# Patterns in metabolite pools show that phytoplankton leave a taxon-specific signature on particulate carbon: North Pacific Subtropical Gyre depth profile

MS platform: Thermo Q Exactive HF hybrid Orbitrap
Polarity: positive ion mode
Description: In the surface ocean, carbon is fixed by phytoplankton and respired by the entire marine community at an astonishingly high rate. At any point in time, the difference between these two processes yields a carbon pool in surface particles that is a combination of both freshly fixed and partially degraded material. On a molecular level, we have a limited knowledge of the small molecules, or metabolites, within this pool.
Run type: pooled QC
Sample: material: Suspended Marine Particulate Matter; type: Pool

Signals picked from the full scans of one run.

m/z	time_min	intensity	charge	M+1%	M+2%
91.030	8.75	5.4e4	-	-	-
432.239	8.75	3.7e4	1	27	-
387.181	8.75	3.6e4	-	-	-
141.984	8.76	2.2e4	-	-	-
199.988	8.77	2.1e5	-	-	-
149.060	8.77	5.3e4	-	-	-
121.029	8.77	3.3e4	-	-	-
291.196	8.77	2.1e4	-	-	-
123.046	8.78	2.4e4	-	-	-
396.275	8.79	3.8e4	-	-	-
141.984	8.79	2.5e4	-	-	-
345.170	8.79	2.0e4	-	-	-
333.206	8.80	2.4e4	-	-	-
197.020	8.80	2.2e4	-	-	-
99.014	8.81	2.4e4	-	-	-
216.096	8.82	3.8e4	-	-	-
183.989	8.82	1.8e4	-	-	-
111.021	8.83	2.0e5	-	-	-
394.280	8.83	1.8e4	-	-	-
123.046	8.84	2.1e4	-	-	-
99.014	8.84	2.3e4	-	-	-
299.201	8.85	5.9e4	1	24	-
141.984	8.86	2.8e4	-	-	-
277.180	8.89	6.6e4	1	21	-
295.191	8.89	4.2e4	1	18	-
358.259	8.89	3.3e4	-	-	-
141.984	8.89	2.3e4	-	-	-
371.222	8.89	1.9e4	-	-	-
396.275	8.89	3.1e4	-	-	-
267.159	8.89	3.0e4	-	-	-
344.243	8.89	2.0e4	-	-	-
351.217	8.90	6.4e4	1	24	-
293.211	8.90	4.1e4	-	-	-
275.201	8.91	4.1e4	1	22	-
317.211	8.93	2.8e4	-	-	-
99.014	8.93	2.1e4	-	-	-
111.522	8.93	1.8e4	-	-	-
307.227	8.94	8.4e4	1	21	-
289.107	8.94	6.1e4	1	16	-
370.295	8.94	1.7e4	-	-	-
309.170	8.94	1.7e4	-	-	-
141.047	8.94	1.2e5	-	-	-
127.039	8.94	9.6e4	-	-	-
315.191	8.94	8.8e4	1	23	-
325.237	8.94	2.3e4	-	-	-
123.046	8.94	2.1e4	-	-	-
419.243	8.94	1.8e4	-	-	-
127.050	8.95	9.5e4	-	-	-
268.180	8.95	3.7e4	-	-	-
135.097	8.96	2.2e5	1	13	-
192.096	8.96	2.1e5	1	11	-
359.243	8.96	8.2e4	1	38	-
193.102	8.96	7.6e4	1	11	-
313.179	8.96	6.0e4	-	-	-
134.090	8.96	4.2e4	-	-	-
307.097	8.96	8.6e4	1	23	-
216.096	8.96	4.2e4	-	-	-
141.984	8.97	2.6e4	-	-	-
311.185	8.97	2.0e4	-	-	-
111.021	8.98	2.1e5	-	-	-
91.030	8.98	6.6e4	-	-	-
166.991	8.98	2.3e4	-	-	-
111.021	9.00	2.1e5	-	-	-
199.988	9.00	2.0e5	-	-	-
123.046	9.00	2.1e4	-	-	-
99.014	9.01	2.5e4	-	-	-
111.522	9.01	2.2e4	-	-	-
291.123	9.03	3.1e5	1	17	-
273.112	9.03	1.8e4	-	-	-
91.030	9.03	6.5e4	-	-	-
396.275	9.04	2.2e4	-	-	-
186.222	9.05	2.4e4	-	-	-
141.984	9.05	2.4e4	-	-	-
230.248	9.06	6.1e4	1	12	-
307.227	9.06	3.2e4	-	-	-
304.691	9.07	5.6e4	-	-	-
417.227	9.07	3.6e4	1	29	-
299.201	9.07	2.1e4	-	-	-
155.994	9.08	1.3e5	-	-	-
329.005	9.08	3.4e4	-	-	-
327.008	9.09	3.7e4	-	-	-
98.985	9.10	7.7e4	-	-	-
301.285	9.10	5.8e4	1	19	-
249.149	9.10	5.7e4	-	-	-
231.138	9.10	2.6e4	-	-	-
123.046	9.10	2.5e4	-	-	-
254.212	9.10	3.5e4	-	-	-
272.222	9.10	3.1e4	-	-	-
309.170	9.11	2.0e4	-	-	-
196.152	9.12	2.6e4	-	-	-
393.286	9.12	3.3e5	1	21	3
421.318	9.12	2.1e5	1	27	-
398.242	9.12	7.2e4	1	26	-
498.328	9.13	6.6e4	1	31	-
165.983	9.13	5.4e4	-	-	-
396.275	9.13	5.2e4	1	26	-
124.544	9.13	4.2e4	-	-	-
351.217	9.13	4.1e4	-	-	-
305.211	9.13	3.8e4	-	-	-
368.243	9.13	2.5e4	-	-	-
